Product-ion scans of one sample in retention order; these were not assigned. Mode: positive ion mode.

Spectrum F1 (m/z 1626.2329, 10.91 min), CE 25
86.097=4 184.073=100 788.615=10 838.630=10 1626.243=5

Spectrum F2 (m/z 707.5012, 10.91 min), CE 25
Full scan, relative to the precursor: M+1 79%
92.003=16 184.073=100 228.774=26 301.227=23 603.283=18

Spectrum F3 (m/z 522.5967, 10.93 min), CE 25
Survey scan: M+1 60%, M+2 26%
184.073=1 266.283=1 284.294=3 504.512=1 522.596=100

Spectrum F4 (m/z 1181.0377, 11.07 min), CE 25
588.531=100 615.495=31

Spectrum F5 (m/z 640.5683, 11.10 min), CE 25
81.070=3 95.086=3 160.148=6 160.165=4 283.262=16 311.293=81 337.273=3 338.276=8 339.280=14 340.286=18 341.294=17 342.298=13 343.300=5 356.351=100 374.363=5 384.383=22 578.586=13 605.531=21

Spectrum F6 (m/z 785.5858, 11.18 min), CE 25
86.097=4 125.000=2 184.073=100 185.076=2 644.569=3

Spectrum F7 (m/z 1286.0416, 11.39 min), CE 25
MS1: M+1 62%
301.243=4 641.510=62 666.581=6 667.525=100

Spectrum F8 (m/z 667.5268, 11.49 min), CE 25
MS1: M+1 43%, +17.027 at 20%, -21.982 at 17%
102.128=2 166.872=1 166.890=1 301.209=1 329.244=1 337.273=1 339.289=2 359.254=1 385.272=1 667.522=100

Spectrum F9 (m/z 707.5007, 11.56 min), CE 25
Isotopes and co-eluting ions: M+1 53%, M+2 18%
165.091=10 184.072=19 228.785=9 301.221=10 639.497=11 692.305=7 707.495=100

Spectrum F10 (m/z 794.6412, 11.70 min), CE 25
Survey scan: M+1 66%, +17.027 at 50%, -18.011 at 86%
86.097=4 184.073=100 197.080=5 653.546=14 794.638=6

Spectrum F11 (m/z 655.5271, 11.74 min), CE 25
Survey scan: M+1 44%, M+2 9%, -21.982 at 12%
81.070=55 83.086=39 95.086=62 109.101=39 163.873=93 163.890=56 301.238=71 303.228=65 315.267=39 337.273=100 353.305=89 359.254=91 375.286=56

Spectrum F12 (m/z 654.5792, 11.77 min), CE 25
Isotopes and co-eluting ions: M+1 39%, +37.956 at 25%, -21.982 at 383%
81.070=1 95.086=1 109.101=1 301.224=1 313.273=1 342.306=1 365.320=1 636.589=1 654.576=100

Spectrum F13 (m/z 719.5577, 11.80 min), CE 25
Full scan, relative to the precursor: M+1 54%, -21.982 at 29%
79.948=3 79.954=1 88.112=2 179.880=1 179.900=1 184.073=9 185.076=1 301.230=1 339.289=2 361.271=1 381.275=2 437.301=1 578.520=1 719.557=100

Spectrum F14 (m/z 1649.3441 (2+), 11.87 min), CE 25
86.097=13 86.285=2 92.848=3 92.960=2 146.981=3 184.073=12 198.089=5 652.600=47 653.603=32 776.592=75 777.595=56 778.596=4 835.665=100 836.668=86 837.672=6 1649.345=18

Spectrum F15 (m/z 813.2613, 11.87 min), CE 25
86.097=4 125.000=2 184.073=100

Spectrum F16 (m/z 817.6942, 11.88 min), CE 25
86.097=5 125.000=2 184.073=100 185.076=22 186.077=14 187.081=3

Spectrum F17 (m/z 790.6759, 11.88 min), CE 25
86.097=4 125.000=2 184.073=100 185.076=10 186.077=7

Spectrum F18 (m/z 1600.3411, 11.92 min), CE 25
86.097=4 184.073=100 787.667=4 813.682=4

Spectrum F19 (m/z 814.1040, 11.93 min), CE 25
86.097=4 125.000=2 184.073=100 185.076=2

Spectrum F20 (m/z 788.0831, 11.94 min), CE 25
86.097=4 125.000=2 184.073=100

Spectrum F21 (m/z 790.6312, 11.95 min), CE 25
86.097=5 125.000=3 184.073=100 185.076=32 186.077=24 187.080=3

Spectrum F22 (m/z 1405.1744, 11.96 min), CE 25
86.097=21 110.942=2 113.952=3 146.981=11 184.072=4 301.218=7 587.589=3 626.583=75 627.587=68 750.576=88 750.729=5 751.578=96 809.648=85 810.652=100 810.796=2

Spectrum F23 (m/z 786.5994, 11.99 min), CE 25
86.097=3 184.073=100 786.599=6

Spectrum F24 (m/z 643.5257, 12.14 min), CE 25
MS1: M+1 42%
160.873=1 160.891=1 337.273=1 339.286=1 341.305=1 359.253=1 361.269=1 643.524=100

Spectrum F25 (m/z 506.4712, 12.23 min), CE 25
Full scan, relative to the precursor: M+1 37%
126.612=1 301.238=1 506.471=100

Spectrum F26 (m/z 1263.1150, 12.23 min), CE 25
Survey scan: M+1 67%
616.563=100 617.568=2 642.579=49 643.529=8 668.599=4 669.539=36

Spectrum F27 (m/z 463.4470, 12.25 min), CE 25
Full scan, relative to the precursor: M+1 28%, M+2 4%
115.857=1 115.867=1 407.387=1 463.447=100

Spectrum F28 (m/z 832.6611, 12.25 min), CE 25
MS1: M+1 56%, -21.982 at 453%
184.073=4 208.155=1 208.180=1 649.517=1 832.661=100

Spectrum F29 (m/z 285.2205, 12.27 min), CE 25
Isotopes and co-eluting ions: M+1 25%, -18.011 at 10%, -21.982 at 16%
79.055=4 81.070=4 91.055=3 93.070=68 95.086=3 105.070=3 109.101=3 121.101=100 123.081=3 123.116=3 135.117=3 145.101=7 147.117=2 157.101=3 159.116=3 173.133=2 175.148=3 191.142=2 193.158=4 199.148=4 227.179=2 267.210=3 285.220=96

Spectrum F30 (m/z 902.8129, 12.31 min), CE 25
81.070=2 86.097=5 95.086=3 109.101=2 125.000=2 184.073=100 293.209=2 575.501=2 601.518=3 603.533=16 605.554=4

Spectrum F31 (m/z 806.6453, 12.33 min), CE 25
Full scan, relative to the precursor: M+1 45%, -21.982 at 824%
86.097=2 125.000=1 184.073=37 806.646=100

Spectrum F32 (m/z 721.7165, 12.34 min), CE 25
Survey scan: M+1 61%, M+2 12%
102.128=100 184.073=3 262.252=5

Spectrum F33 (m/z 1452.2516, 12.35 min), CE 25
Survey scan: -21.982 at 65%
806.646=98 807.648=100 832.661=5 833.666=5

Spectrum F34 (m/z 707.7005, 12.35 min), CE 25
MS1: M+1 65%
88.112=100 262.252=6 602.585=2

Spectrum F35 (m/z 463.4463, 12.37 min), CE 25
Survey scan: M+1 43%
115.857=1 115.867=1 301.229=1 407.384=1 463.447=100

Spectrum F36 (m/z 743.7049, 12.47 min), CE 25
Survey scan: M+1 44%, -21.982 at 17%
102.128=100 397.330=3 398.333=4 602.520=2

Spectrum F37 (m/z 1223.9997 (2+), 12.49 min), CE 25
84.952=2 86.097=13 91.515=3 146.981=6 198.089=2 640.599=53 641.603=23 642.608=3 764.591=82 765.595=39 766.596=5 823.664=100 824.668=56 825.672=7 1624.343=3 1625.344=6 1626.333=2

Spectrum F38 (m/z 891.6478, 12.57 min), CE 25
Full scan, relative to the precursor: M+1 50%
81.070=2 84.952=3 86.097=14 88.112=2 95.086=2 146.981=10 184.073=4 275.201=3 301.225=4 611.462=2 640.599=93 764.592=100 823.664=81

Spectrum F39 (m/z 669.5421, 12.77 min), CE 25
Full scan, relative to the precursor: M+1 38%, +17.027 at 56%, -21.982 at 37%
85.101=1 110.931=1 264.264=1 282.277=1 283.281=1 301.207=1 301.247=1 311.234=1 312.294=1 329.243=1 341.303=3 363.287=1 385.270=2 651.643=4 669.538=100

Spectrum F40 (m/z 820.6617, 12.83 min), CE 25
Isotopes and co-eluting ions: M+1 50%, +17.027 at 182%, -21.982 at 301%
184.073=2 205.155=1 205.180=1 820.661=100

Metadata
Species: Mus musculus
Instrument: Thermo Q Exactive Plus Orbitrap
Run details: method: positive mode, reversed phase C18; material: liver; treatment: 24 h fasting, no NAC; genotype: wild type
Project: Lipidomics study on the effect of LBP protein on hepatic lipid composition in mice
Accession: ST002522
